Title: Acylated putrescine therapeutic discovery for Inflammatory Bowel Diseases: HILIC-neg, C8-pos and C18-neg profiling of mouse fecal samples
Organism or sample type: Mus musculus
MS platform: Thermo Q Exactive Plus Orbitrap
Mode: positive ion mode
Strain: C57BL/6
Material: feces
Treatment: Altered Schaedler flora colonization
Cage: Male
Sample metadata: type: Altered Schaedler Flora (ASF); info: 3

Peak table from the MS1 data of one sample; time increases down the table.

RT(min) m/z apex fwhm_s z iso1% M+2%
10.41 616.572 2.1e5 6 - - -
10.45 668.655 9.6e5 4 1 52 14
10.45 893.720 5.4e5 4 1 63 26
10.46 888.765 5.9e5 4 1 50 21
10.46 367.320 4.4e5 3 1 18 -
10.46 675.567 4.1e5 4 1 45 12
10.46 619.602 8.9e5 4 1 47 15
10.46 689.661 2.6e5 4 - - -
10.46 804.780 2.1e5 5 - - -
10.46 584.467 5.0e5 4 1 28 -
10.47 666.675 9.2e5 4 1 45 12
10.47 463.429 2.2e5 4 1 36 -
10.47 688.657 5.1e5 4 - - -
10.48 583.464 1.2e6 4 - - -
10.48 576.550 8.7e5 4 1 49 12
10.48 828.686 6.8e5 3 1 58 20
10.48 567.490 6.3e5 6 1 45 10
10.48 581.587 5.6e5 6 1 51 -
10.48 835.599 4.5e5 4 1 55 22
10.48 604.572 2.8e5 7 - - -
10.48 690.582 2.1e5 5 1 52 -
10.48 817.611 3.1e5 4 1 61 -
10.49 664.660 7.4e5 4 1 51 -
10.50 603.569 6.3e5 7 - - -
10.52 663.628 2.9e5 4 1 53 -
10.52 662.625 2.4e5 3 - - -
10.53 680.655 2.1e5 4 1 45 -
10.54 700.658 9.9e5 5 1 46 -
10.54 972.694 4.7e5 6 - - -
10.54 978.711 3.1e5 6 - - -
10.54 660.665 2.5e5 4 1 56 -
10.54 612.593 2.2e5 4 1 40 -
10.54 678.676 1.1e6 4 1 49 -
10.54 685.611 4.2e5 5 1 54 14
10.54 529.546 3.2e5 3 1 46 -
10.54 956.729 9.5e5 6 1 61 20
10.54 803.729 2.5e5 7 - - -
10.56 802.726 4.7e5 7 - - -
10.56 973.697 2.9e5 6 - - -
10.59 629.584 6.1e5 6 1 46 11
10.59 607.602 3.8e5 7 - - -
10.59 550.556 2.6e5 5 - - -
10.59 869.723 2.4e5 4 1 58 22
10.59 705.615 2.3e5 3 1 49 -
10.59 624.629 2.2e5 7 - - -
10.61 638.587 3.2e5 4 1 51 -
10.61 712.644 2.4e5 7 - - -
10.62 576.571 8.6e5 3 1 39 10
10.62 581.527 5.7e5 4 1 48 10
10.62 590.587 2.6e5 3 1 47 -
10.62 643.543 2.1e5 4 1 56 26
10.63 702.673 9.0e5 4 1 52 13
10.65 754.649 1.1e6 4 1 67 17
10.65 759.604 9.9e5 3 1 57 16
10.65 775.578 2.7e5 3 1 59 20
10.65 768.665 2.3e5 3 1 67 -
10.65 830.658 2.1e5 3 - - -
10.65 820.631 2.0e5 4 1 35 -
10.65 841.610 6.9e5 3 1 57 18
10.65 836.655 5.7e5 3 1 66 16
10.65 831.664 3.1e5 3 1 50 15
10.66 617.584 6.2e5 5 1 43 10
10.66 832.240 1.1e6 3 1 83 66
10.67 595.602 4.4e5 5 1 45 11
10.68 917.767 2.5e5 4 1 61 17
10.69 678.676 1.0e6 4 1 53 -
10.69 700.658 4.2e5 4 1 42 -
10.69 895.736 3.3e5 4 1 55 20
10.71 890.781 3.0e5 3 1 59 20
10.71 970.745 8.6e5 6 1 64 22
10.71 986.710 4.2e5 6 1 66 26
10.71 992.727 2.7e5 6 1 59 18
10.72 551.424 4.1e5 27 1 50 -
10.74 816.742 4.9e5 6 1 58 17
10.75 621.617 5.9e5 5 1 43 -
10.75 670.671 3.6e5 3 1 51 15
10.76 656.655 3.5e5 4 1 46 11
10.77 826.671 6.8e5 4 1 62 19
10.77 833.584 4.2e5 4 1 55 21
10.77 643.600 3.0e5 6 1 49 -
10.83 703.597 2.7e5 5 1 51 -
10.83 682.671 1.1e6 4 1 50 13
10.83 647.633 4.3e5 4 1 48 -
10.83 696.686 6.1e5 5 1 51 19
10.85 715.599 2.2e5 4 1 58 -
10.86 730.649 2.2e5 3 1 54 21
10.87 766.650 2.1e5 4 - - -
10.87 771.604 2.1e5 3 - - -
10.88 728.689 3.4e5 4 1 48 14
10.88 706.707 3.3e5 5 1 54 -
10.88 631.600 5.0e5 6 1 46 10
10.89 609.618 3.6e5 6 1 49 14
10.89 640.602 2.1e5 4 1 48 30
10.89 645.557 2.0e5 3 1 46 -
10.90 713.642 1.1e6 4 1 54 14
10.90 708.686 4.2e5 4 1 53 -
10.91 691.660 3.9e5 4 1 52 14
10.95 657.615 3.1e5 7 - - -
10.96 772.612 2.5e5 3 - - -
10.97 773.620 9.8e5 3 1 58 15
10.97 745.631 3.2e5 4 1 56 -
10.97 367.336 3.0e5 4 1 29 -
10.97 627.511 2.1e5 3 1 43 -
10.97 768.665 8.5e5 4 1 62 19
10.97 740.676 4.9e5 5 1 55 16
10.97 789.594 2.8e5 3 1 57 24
11.00 721.625 4.4e5 3 1 53 -
11.00 857.583 3.5e5 5 1 57 24
11.00 835.588 3.2e5 4 - - -
11.00 850.670 2.3e5 5 1 59 -
11.00 635.633 2.1e5 8 1 47 -
11.00 836.654 1.2e6 4 1 64 25
11.00 716.670 8.7e5 3 1 58 19
11.00 820.622 7.2e5 4 1 23 -
11.00 854.680 4.5e5 4 1 55 19
11.00 840.602 4.1e5 5 - - -
11.00 962.778 2.6e5 10 1 60 -
11.00 399.251 2.1e5 16 - - -
11.01 853.681 4.7e5 4 - - -
11.04 892.738 1.0e6 3 1 55 24
11.04 897.694 5.1e5 4 1 68 22
11.04 623.633 3.1e5 5 1 43 -
11.07 645.615 3.7e5 5 1 49 -
11.10 887.688 5.3e5 3 1 62 22
11.10 882.733 4.2e5 3 1 74 28
11.12 668.663 4.3e5 4 1 28 -
11.12 711.605 7.1e5 6 - - -
11.13 684.686 2.8e5 4 1 53 -
11.13 698.702 2.3e5 4 1 54 -
11.13 667.659 9.7e5 4 - - -
11.14 409.383 4.8e5 5 - - -
11.14 712.608 4.2e5 5 1 27 -
11.14 649.649 3.7e5 5 - - -
11.17 873.694 2.9e5 4 1 63 -
11.17 675.664 2.3e5 4 1 53 -
11.17 906.259 8.3e5 3 1 83 76
11.17 693.675 7.9e5 4 1 48 14
11.17 868.738 3.8e5 3 1 54 20
11.18 710.702 5.9e5 4 1 50 14
11.18 724.717 3.6e5 4 1 56 16
11.23 637.649 2.7e5 6 - - -
11.24 741.673 5.6e5 4 1 56 18
11.24 659.631 3.6e5 6 1 49 11
11.24 719.691 2.7e5 4 1 44 -
11.24 917.688 2.4e5 4 1 41 -
11.24 629.527 2.2e5 4 1 52 -
11.24 736.718 3.0e5 4 1 53 -
11.25 908.770 9.6e5 3 1 60 27
11.26 915.683 8.9e5 4 1 66 -
11.26 369.352 2.8e5 4 - - -
11.28 768.707 8.2e5 5 1 53 15
11.28 773.663 4.4e5 6 1 53 20
11.28 324.893 2.1e5 182 - - -
11.30 844.739 5.2e5 4 1 66 23
11.31 849.694 4.1e5 4 1 64 20
11.31 330.336 5.1e5 66 - - -
11.31 282.204 2.4e5 38 - - -
11.36 794.723 5.3e5 4 1 49 -
11.36 799.678 3.3e5 4 1 59 16
11.37 720.665 2.6e5 4 1 62 -
11.37 711.605 9.4e5 4 1 52 -
11.38 713.619 3.5e5 4 1 54 -
11.39 409.383 5.7e5 4 - - -
11.39 891.683 5.9e5 4 1 56 -
11.40 884.770 6.0e5 4 1 66 19
11.40 673.647 2.2e5 5 1 51 -
11.41 787.579 2.5e5 3 1 60 27
11.41 780.665 4.3e5 3 1 58 19
11.42 782.722 5.0e5 6 - - -
11.42 787.678 2.8e5 4 1 58 -
11.43 825.694 6.3e5 3 1 63 17
11.44 783.725 3.2e5 6 - - -
11.45 820.738 1.2e6 4 1 56 16
11.45 858.754 2.7e5 4 1 60 -
11.46 784.731 4.0e5 5 1 61 -
11.46 920.704 2.3e5 5 - - -
11.47 695.690 4.6e5 3 1 53 16
11.47 717.672 4.1e5 4 1 51 14
11.47 913.793 2.3e5 3 1 29 -
11.47 938.794 2.5e5 3 1 57 23
11.48 304.284 4.6e5 261 1 19 -
11.48 302.305 2.1e5 49 - - -
11.50 721.706 2.8e5 4 1 53 -
11.51 743.688 4.3e5 5 1 56 16
11.51 738.733 2.5e5 4 1 50 -
11.53 860.769 3.6e5 4 1 61 -
11.53 664.602 4.8e5 4 1 48 -
11.53 802.650 2.4e5 3 1 63 23
11.53 867.683 2.4e5 4 1 56 27
11.53 696.665 6.2e5 3 1 47 14
11.53 369.351 2.6e5 4 - - -
11.54 884.771 2.4e5 3 1 55 -
11.55 669.558 3.8e5 4 - - -
11.57 834.827 2.2e5 4 1 67 -
11.57 817.668 2.5e5 3 1 59 21
11.58 810.753 4.5e5 3 1 56 -
11.58 228.933 2.6e5 265 - - -
11.59 834.755 2.6e5 5 1 50 -
11.62 842.702 1.1e6 5 1 62 21
11.62 863.691 6.4e5 4 1 67 26
